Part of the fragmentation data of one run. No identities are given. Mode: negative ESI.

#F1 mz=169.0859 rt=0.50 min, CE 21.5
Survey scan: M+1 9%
[125.0956,100]
[134.8932,50]
[70.9277,50]
[169.0855,36]
[70.9319,20]

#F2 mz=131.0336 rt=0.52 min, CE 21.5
[113.9248,100]
[99.9241,79]
[87.0435,43]
[131.0338,25]

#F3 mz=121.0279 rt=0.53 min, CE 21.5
[121.0280,100]
[71.2412,30]
[71.2445,8]
[61.4627,6]
[69.4847,6]

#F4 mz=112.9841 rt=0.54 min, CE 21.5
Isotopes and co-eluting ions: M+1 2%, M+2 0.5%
[68.9941,100]
[112.9841,11]

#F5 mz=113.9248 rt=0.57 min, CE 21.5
[113.9248,100]
[68.9942,19]
[69.9975,13]
[97.9298,12]

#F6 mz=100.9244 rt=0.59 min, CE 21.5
[100.9244,100]
[70.6548,10]

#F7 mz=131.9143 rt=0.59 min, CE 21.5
[115.9192,100]
[99.9242,16]
[100.9319,5]
[70.9378,4]
[70.9336,4]

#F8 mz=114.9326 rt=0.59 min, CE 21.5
[114.9326,100]
[99.9242,66]
[97.9298,9]
[68.9942,5]
[67.0203,2]

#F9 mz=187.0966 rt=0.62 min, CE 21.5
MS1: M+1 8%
[187.0966,100]
[125.0957,40]
[113.9247,18]
[98.9373,9]
[142.9278,7]
[97.9297,5]
[99.9242,4]
[118.0487,3]
[51.0456,3]

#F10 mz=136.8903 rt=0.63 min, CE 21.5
[136.8903,100]
[93.0327,5]
[93.0440,5]

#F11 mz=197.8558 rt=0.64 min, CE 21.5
[197.8556,100]
[162.8383,10]
[72.9674,4]

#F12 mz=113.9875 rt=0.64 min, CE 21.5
[68.9942,100]
[69.9975,84]
[97.9299,55]
[113.9875,16]
[82.0284,11]

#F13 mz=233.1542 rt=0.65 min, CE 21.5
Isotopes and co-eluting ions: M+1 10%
[233.1541,100]
[83.0483,4]
[110.9187,2]
[134.0220,2]
[195.9325,2]

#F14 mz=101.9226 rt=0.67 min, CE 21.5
[99.9242,100]
[101.9227,30]
[70.8972,9]

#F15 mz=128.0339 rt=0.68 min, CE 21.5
[128.0338,100]
[99.9241,18]
[77.0301,14]
[60.0145,14]
[115.1461,13]
[125.1039,12]

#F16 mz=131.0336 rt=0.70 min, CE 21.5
[113.9249,100]
[99.9242,78]
[87.0436,22]
[131.0327,13]
[63.9099,8]

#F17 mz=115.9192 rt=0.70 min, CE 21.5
[115.9192,100]
[99.9242,11]
[70.9156,2]
[70.9114,1]

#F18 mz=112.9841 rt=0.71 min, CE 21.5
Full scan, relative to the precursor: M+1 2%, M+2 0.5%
[68.9942,100]
[112.9841,11]

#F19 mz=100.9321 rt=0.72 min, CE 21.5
[100.9321,100]
[71.2296,3]

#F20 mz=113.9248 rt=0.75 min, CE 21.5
[113.9248,100]
[68.9941,18]
[69.9977,14]
[97.9300,9]
[81.0650,2]

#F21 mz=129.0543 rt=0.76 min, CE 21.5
[71.2429,100]
[71.2391,49]
[99.9249,39]
[85.0279,34]
[97.7836,33]
[52.2858,30]

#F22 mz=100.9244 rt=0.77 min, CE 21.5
[100.9245,100]
[70.9369,5]
[83.9294,2]

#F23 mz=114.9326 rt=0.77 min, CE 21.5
[114.9326,100]
[99.9242,71]
[68.9941,10]
[97.9297,8]
[100.0305,2]

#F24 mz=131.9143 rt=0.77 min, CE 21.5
[115.9192,100]
[99.9243,16]
[100.9321,5]

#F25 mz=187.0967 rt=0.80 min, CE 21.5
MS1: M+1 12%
[187.0964,100]
[125.0958,49]
[113.9249,26]
[98.9372,10]
[97.9299,10]
[142.9278,9]
[99.9243,5]

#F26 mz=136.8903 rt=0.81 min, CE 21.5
[136.8904,100]
[93.0329,4]
[50.9261,3]
[93.0438,2]
[132.9822,2]
[65.0635,2]

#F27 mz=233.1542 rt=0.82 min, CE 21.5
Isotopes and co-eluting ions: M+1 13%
[233.1541,100]
[129.0181,3]
[83.0487,2]
[77.8917,2]
[58.0222,2]

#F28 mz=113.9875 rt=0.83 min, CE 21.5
[97.9298,100]
[68.9942,99]
[69.9975,97]
[113.9876,19]
[85.0481,9]
[96.0143,8]
[58.0583,8]

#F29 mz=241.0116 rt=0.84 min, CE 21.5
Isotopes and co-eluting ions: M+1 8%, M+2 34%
[129.0179,100]
[191.0187,74]
[205.0345,24]
[173.0080,20]
[104.9523,16]
[241.0118,12]
[208.9851,9]
[85.0279,7]
[99.0072,7]
[142.9974,4]
[111.0073,3]
[57.0331,3]
[69.9887,3]

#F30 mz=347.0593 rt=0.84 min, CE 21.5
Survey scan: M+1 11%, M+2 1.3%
[112.9841,100]
[68.9941,7]

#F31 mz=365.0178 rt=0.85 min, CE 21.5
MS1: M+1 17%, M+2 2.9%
[131.0336,100]
[103.0385,80]
[158.9743,36]
[57.0330,27]
[59.0487,26]
[115.9192,16]
[92.9264,13]
[228.9022,10]
[102.9553,8]
[100.9322,6]
[277.1214,3]

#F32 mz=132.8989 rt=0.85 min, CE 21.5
[115.9192,100]
[132.8990,11]
[100.9321,9]
[116.9194,3]

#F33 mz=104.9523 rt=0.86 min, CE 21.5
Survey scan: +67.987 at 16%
[69.4486,100]
[76.9574,45]
[104.9523,44]
[97.2673,8]
[92.3298,6]
[53.3952,5]

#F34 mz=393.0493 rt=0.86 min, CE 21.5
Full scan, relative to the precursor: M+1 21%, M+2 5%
[158.9743,100]
[115.9192,40]
[355.1027,30]
[100.9320,17]
[104.9523,13]
[175.0394,11]
[193.0500,10]
[159.0287,6]
[112.9839,5]
[347.1715,4]
[102.9551,4]
[240.9288,4]

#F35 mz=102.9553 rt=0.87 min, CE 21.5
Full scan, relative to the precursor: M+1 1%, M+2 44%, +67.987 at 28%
[102.9553,100]
[74.9602,76]
[57.0330,63]
[59.0486,16]

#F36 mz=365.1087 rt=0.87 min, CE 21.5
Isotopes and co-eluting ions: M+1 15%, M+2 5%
[131.0336,100]
[103.0385,84]
[57.0330,30]
[59.0486,25]
[158.9742,20]
[92.9264,15]
[228.9023,11]
[102.9552,10]
[115.9192,8]
[277.1223,5]
[100.9320,4]

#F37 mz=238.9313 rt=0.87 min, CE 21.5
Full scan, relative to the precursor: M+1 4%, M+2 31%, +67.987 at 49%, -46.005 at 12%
[102.9553,100]
[112.9841,9]

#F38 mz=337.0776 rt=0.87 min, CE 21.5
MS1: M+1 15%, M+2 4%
[131.0336,100]
[103.0385,72]
[57.0330,26]
[59.0486,23]
[210.8413,5]
[268.7997,4]
[92.9263,3]
[291.1435,3]
[103.0021,3]

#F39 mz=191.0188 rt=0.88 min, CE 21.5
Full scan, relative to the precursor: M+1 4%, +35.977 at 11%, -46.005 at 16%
[129.0179,100]
[57.0330,16]
[85.0279,15]
[99.0071,11]
[191.0190,8]
[69.9723,4]

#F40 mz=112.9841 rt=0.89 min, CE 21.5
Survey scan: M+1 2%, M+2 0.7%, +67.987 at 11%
[68.9942,100]
[112.9844,15]
[70.9194,10]
[84.9893,6]
[70.9153,4]

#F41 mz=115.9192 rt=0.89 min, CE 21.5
[115.9192,100]
[99.9242,10]
[70.6411,2]

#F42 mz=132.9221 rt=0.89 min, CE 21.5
[115.9192,100]
[132.9219,20]
[100.9321,7]
[116.9194,5]

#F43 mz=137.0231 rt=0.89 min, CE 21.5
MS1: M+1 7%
[137.0230,100]
[93.0331,4]
[70.0992,2]
[93.0444,1]

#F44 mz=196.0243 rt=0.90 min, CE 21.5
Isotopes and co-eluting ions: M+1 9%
[196.0242,100]
[181.0006,50]
[112.9841,13]

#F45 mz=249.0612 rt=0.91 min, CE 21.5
[112.9841,100]
[161.0445,5]

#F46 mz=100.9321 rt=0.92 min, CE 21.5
[100.9320,100]
[70.9958,5]
[70.9294,1]

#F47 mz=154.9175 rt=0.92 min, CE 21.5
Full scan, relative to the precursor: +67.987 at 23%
[96.9585,100]
[154.9174,7]
[94.9235,3]

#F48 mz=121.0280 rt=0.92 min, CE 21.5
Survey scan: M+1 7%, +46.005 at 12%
[121.0280,100]
[69.6052,7]

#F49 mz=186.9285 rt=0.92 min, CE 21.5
[186.9285,100]
[125.0957,65]
[102.9553,27]
[158.9332,15]
[129.0542,12]
[118.9406,11]
[169.0854,5]
[143.1066,3]

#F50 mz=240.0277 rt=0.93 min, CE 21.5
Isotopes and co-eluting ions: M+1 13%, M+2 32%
[104.9523,100]
[129.0179,90]
[191.0187,65]
[240.0284,34]
[102.9553,24]
[205.0346,21]
[204.0502,20]
[71.0133,14]
[173.0078,14]
[172.0243,14]
[112.9843,13]
[103.9588,11]
[112.0024,6]
[156.9145,6]
[96.9586,5]
[208.9854,5]
[154.9174,5]
[142.9975,4]
[144.0286,4]
[99.0071,4]
[57.0330,4]
[85.0277,4]

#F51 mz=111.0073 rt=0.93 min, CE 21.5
[83.0122,100]
[111.0072,42]
[69.9966,41]
[55.0173,14]

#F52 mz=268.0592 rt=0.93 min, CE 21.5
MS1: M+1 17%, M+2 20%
[268.0588,100]
[232.0829,79]
[61.9867,51]
[172.0237,40]
[92.9265,39]
[94.9235,35]
[199.8826,33]
[172.0605,32]
[112.0027,27]
[150.8852,24]
[152.8825,22]
[155.8920,15]
[233.0653,13]
[105.0695,10]
[225.2213,10]

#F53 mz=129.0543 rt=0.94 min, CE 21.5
[57.0330,100]
[67.0174,71]
[129.0544,61]
[85.0279,31]
[73.0282,11]
[61.9868,9]
[55.0171,9]
[69.8973,7]
[101.0586,7]
[68.0818,6]

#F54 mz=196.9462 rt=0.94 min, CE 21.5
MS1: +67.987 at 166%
[112.9841,100]
[96.9585,20]
[98.9542,17]
[129.0541,13]
[182.0045,8]
[153.0911,7]
[165.0182,7]
[116.9272,5]
[98.9626,4]

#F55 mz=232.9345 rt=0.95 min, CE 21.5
[129.0179,100]
[99.0072,67]
[186.9285,60]
[96.9585,46]
[111.0073,43]
[57.0330,33]
[164.9464,25]
[145.0130,25]
[85.0279,24]
[115.0022,23]
[103.0386,22]
[83.0122,17]
[72.9915,16]
[117.0543,13]
[142.9973,12]
[161.0444,12]
[71.0122,11]
[59.0487,11]
[101.0228,10]
[173.0081,10]
[73.0279,8]
[100.9863,7]

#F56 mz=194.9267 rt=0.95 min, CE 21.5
[96.9585,100]
[194.9265,10]

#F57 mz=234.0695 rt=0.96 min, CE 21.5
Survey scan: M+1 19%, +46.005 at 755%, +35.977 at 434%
[176.8996,100]
[130.0212,75]
[92.9264,70]
[129.0180,68]
[99.0073,58]
[96.9586,45]
[112.0103,39]
[100.0108,35]
[57.0330,30]
[111.0075,27]
[85.0278,26]
[146.0164,23]
[98.9545,23]
[188.9231,22]
[72.9916,22]
[115.0021,21]
[145.0126,21]
[187.9306,19]
[71.0122,17]
[86.0312,17]
[186.9285,17]
[58.0364,17]

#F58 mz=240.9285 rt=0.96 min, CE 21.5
[129.0179,100]
[191.0187,79]
[205.0346,30]
[104.9524,28]
[173.0079,24]
[99.0071,12]
[208.9848,9]
[96.9586,8]
[98.9541,4]
[142.9970,4]
[111.0071,4]
[57.0328,3]

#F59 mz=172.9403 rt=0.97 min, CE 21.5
[99.0072,100]
[71.0123,81]
[57.0330,57]
[142.9972,44]
[112.9866,40]
[73.0279,31]
[111.0073,30]
[104.9523,26]
[83.0123,18]
[72.9916,16]
[59.0123,14]
[96.9585,14]
[155.0702,13]
[129.0906,10]
[85.0280,10]
[115.0021,9]
[111.0801,9]
[137.0231,9]
[69.0330,9]
[105.0178,7]
[113.0592,6]
[87.0071,5]

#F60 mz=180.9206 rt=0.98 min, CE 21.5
[112.9841,100]
[96.9585,21]
[149.0231,11]
[153.0292,3]

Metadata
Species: Solanum lycopersicum
MS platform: Thermo Q Exactive Plus Orbitrap
Preparation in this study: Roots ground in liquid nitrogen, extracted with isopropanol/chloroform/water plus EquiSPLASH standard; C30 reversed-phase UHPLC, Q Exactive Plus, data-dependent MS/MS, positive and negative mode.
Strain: Moneymaker
Material: roots
Treatment: hypoxia (48 h waterlogging)
Extract: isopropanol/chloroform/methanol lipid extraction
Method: C30 reversed phase, negative mode
Project: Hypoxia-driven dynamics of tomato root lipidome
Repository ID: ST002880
